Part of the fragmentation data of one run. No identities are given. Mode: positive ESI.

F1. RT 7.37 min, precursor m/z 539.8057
539.8065/100 469.2702/10 525.8046/8 526.3074/6 412.7215/5

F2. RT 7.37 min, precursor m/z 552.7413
184.0733/100 552.7418/74 130.0669/11 185.0735/9 416.6801/6 538.7557/6 539.2462/6 182.1536/6 473.2240/6 488.2122/5

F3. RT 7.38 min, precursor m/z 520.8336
184.0732/100 104.1068/26 86.0948/7 185.0726/6 124.9985/6 461.2027/5

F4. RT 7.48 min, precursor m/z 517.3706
517.3704/100 184.0750/11 104.1052/4

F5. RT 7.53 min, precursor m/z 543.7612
543.7631/100 130.0641/15 340.3218/15 313.2756/12 530.2668/12 306.0699/6 473.2227/6 529.7712/6 136.0734/5 473.7255/5 479.2435/4 541.4272/4 456.2315/3 123.1157/3 535.2543/3 328.6550/3 134.0583/3 314.2838/3 416.6855/3 472.7303/3 351.1659/3

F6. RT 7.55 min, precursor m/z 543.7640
543.7638/100 130.0642/16 473.2222/12 340.3186/11 529.7708/10 530.2641/8 134.0638/7 313.2727/7 283.2637/7 306.0703/6 80.9477/5 170.0583/5 136.0764/5

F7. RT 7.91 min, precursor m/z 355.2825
355.2820/100 335.1891/16 317.1721/6

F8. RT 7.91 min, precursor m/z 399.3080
399.3078/100 175.0158/32 231.0798/19 311.2916/9 115.9651/6

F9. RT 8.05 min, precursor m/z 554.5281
554.5281/100 184.1693/40 170.1528/21 552.5080/7 154.1243/7 185.1750/5 537.4954/5

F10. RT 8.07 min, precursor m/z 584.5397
584.5366/100 186.1479/53 558.0181/26 187.1534/7 475.9959/6 168.1382/4

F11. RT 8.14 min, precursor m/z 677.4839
677.4830/100 184.0726/13

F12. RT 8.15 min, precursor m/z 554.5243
554.5258/100 156.1381/63 170.1547/10 382.3692/6 157.1410/4 184.1711/4

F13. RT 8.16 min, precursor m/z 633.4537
633.4556/100 134.0897/2

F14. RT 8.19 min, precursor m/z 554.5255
554.5247/100 156.1388/72 382.3670/10 170.1534/8 157.1404/7 353.2574/4 537.4983/3

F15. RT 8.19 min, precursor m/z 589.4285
589.4285/100 411.3625/47 412.3650/12 558.0168/8 109.1028/2 587.0511/2

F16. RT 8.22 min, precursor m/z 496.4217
494.5655/100 133.0851/83 184.0728/58 283.1774/52 89.0602/41 177.1119/28 435.2887/25 441.2171/19 134.0897/17 104.1061/16 239.1498/13

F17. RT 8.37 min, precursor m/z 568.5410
568.5409/100 170.1540/65 184.1701/7 382.3653/5 171.1573/4

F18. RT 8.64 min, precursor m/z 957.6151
337.2735/100 615.4995/70 335.2579/65 616.5012/31 261.2218/26 338.2774/25 597.4878/19 336.2621/15 598.4933/10 339.2861/9 617.5042/7 353.2690/7 243.2117/6 263.2353/5 262.2258/5 163.1483/4

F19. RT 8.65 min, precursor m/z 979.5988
979.5972/100 337.2746/4 616.5023/3 617.5134/3 683.3647/3 699.3583/2 335.2560/2 338.2784/2 336.2600/1 261.2168/1 615.4957/1 353.2721/1 339.2886/1 618.5193/1 598.4969/1 355.2794/1 279.2347/1 356.2855/1 635.5338/1 340.2960/1 306.2794/1 782.5642/1 263.2423/1 684.3663/1 577.5089/1

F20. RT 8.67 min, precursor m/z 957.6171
337.2739/100 335.2590/82 615.4996/73 261.2216/40 616.5021/37 597.4875/27 338.2768/23 336.2622/19 598.4919/13 263.2365/9 353.2670/8 262.2250/7 617.5047/7 339.2850/6 243.2109/5 259.2056/5 95.0848/5 333.2454/5 161.1330/4 149.1333/4

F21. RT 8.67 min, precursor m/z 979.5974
979.5981/100 617.5156/3 337.2729/3 338.2757/3 616.5016/3 339.2900/2 683.3575/2 335.2568/2 699.3605/2 598.4956/2 635.5282/2 279.2301/1 355.2849/1 336.2614/1 615.4920/1 353.2628/1 371.2883/1 618.5278/1 700.3614/1 373.2959/1 261.2161/1 976.6215/1 308.2996/1

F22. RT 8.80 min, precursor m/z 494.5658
494.5673/100 184.0731/5 492.5487/3

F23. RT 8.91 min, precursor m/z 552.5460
552.5469/100 170.1550/53 550.6285/14 184.1697/8 171.1562/7 366.3760/7 241.2277/5 535.5194/4 411.3854/3 550.5334/3

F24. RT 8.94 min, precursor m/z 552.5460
552.5457/100 170.1548/59 550.6261/9 366.3705/7 171.1588/7 184.1684/6 241.2232/4 535.5175/4 550.5367/3

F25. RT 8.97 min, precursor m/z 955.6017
955.5979/100 313.2740/8 613.4828/4 699.3563/3 593.5135/2 337.2740/2 314.2802/2 277.2156/2 336.2635/2 611.5216/2 261.2174/2 335.2588/2 355.2790/2 592.4965/2 614.4904/1 351.2494/1 659.3613/1 594.5128/1 262.2235/1 373.2965/1 338.2818/1 953.4743/1 263.2408/1

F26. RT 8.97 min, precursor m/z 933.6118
313.2743/100 335.2578/74 261.2216/43 591.4985/31 573.4901/30 314.2772/20 336.2597/19 574.4898/11 592.5029/11 243.2099/9 262.2246/8 353.2682/6 239.2387/5

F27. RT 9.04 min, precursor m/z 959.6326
339.2899/100 335.2581/78 617.5120/37 261.2228/33 956.5993/30 599.5026/24 340.2945/22 955.5955/18 336.2602/16 618.5176/16 600.5065/13 957.6024/11 243.2113/8 337.2710/7 135.1157/5 353.2666/5 265.2509/5 335.2088/4 262.2241/4

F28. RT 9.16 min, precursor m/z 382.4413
382.4404/100

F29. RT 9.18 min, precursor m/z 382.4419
382.4429/100 92.0529/3

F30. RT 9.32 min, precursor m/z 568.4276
566.5623/100 184.1700/60 145.1017/12 338.2541/6 187.1478/6 171.1186/5 209.1351/5 119.0867/5 135.1177/5 175.1503/5 337.2719/4 158.1053/4

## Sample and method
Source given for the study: food metagenome
Mass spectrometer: maXis
Preparation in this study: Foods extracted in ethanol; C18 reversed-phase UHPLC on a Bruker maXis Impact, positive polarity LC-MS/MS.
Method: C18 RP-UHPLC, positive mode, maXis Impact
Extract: ethanol
Dose: 10x dilution
Material: food
Data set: FOOD Project - Plate 1
MassIVE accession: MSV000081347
